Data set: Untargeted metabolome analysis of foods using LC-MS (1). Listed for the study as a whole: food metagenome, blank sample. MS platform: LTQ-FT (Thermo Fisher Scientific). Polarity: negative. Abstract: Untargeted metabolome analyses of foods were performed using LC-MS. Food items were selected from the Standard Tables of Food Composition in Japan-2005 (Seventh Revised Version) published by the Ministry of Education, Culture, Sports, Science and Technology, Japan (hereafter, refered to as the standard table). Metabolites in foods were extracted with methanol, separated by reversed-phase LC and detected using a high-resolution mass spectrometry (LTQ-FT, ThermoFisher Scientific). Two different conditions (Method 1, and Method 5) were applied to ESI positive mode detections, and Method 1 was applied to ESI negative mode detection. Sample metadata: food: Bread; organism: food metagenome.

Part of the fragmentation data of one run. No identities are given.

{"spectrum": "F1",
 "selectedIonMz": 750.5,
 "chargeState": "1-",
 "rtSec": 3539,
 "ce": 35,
 "peaks": [[255.4, 3], [689.9, 23], [690.5, 100]]}

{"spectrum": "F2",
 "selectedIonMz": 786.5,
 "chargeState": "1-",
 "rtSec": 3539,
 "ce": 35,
 "peaks": [[279.4, 3], [281.3, 4], [283.3, 5], [284.4, 2], [415.3, 4], [417.3, 8], [418.6, 3], [419.4, 10], [420.3, 4], [437.5, 2], [699.4, 100], [700.4, 63]]}

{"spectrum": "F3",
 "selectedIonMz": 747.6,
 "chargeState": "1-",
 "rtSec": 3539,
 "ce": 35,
 "peaks": [[687.6, 7], [688.7, 100]]}

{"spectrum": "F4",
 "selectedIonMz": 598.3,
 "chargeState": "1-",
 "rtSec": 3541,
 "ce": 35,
 "peaks": [[467.4, 2], [538.4, 100], [539.4, 19], [552.3, 6]]}

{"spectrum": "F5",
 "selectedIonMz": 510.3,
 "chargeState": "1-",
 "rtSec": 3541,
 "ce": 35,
 "peaks": [[152.9, 31], [171.0, 6], [221.8, 2], [281.4, 3], [284.3, 4], [313.2, 3], [380.1, 3], [418.1, 3], [422.3, 5], [436.3, 100], [437.3, 7], [453.7, 2], [472.1, 6], [474.0, 9], [475.2, 3], [492.1, 3]]}

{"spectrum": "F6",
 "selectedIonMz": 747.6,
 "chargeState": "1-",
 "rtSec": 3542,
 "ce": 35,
 "peaks": [[687.7, 7], [688.7, 100]]}

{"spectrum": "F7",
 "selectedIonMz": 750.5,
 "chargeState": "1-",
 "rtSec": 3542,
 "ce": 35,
 "peaks": [[593.4, 2], [690.6, 10], [691.6, 100], [708.4, 3], [715.0, 3]]}

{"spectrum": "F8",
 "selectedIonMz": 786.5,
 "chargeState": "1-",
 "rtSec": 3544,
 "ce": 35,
 "peaks": [[281.3, 5], [283.3, 3], [415.4, 5], [417.3, 5], [419.3, 15], [437.4, 3], [699.4, 100]]}

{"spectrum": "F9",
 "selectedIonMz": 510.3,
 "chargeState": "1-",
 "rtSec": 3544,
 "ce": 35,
 "peaks": [[153.0, 31], [171.0, 12], [214.1, 3], [284.5, 2], [313.4, 3], [380.3, 2], [418.3, 5], [436.3, 100], [437.3, 3], [464.2, 4], [473.5, 3], [474.2, 10], [492.1, 4]]}

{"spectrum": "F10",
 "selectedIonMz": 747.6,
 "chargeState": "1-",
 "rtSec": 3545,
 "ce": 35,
 "peaks": [[687.7, 15], [688.7, 100]]}

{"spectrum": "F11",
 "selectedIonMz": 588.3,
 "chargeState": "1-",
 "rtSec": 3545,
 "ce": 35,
 "peaks": [[538.4, 100]]}

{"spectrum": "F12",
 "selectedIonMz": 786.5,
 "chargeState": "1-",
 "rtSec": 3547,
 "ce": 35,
 "peaks": [[279.2, 3], [281.2, 4], [283.4, 7], [415.2, 3], [417.3, 8], [419.3, 11], [437.4, 3], [699.5, 100]]}
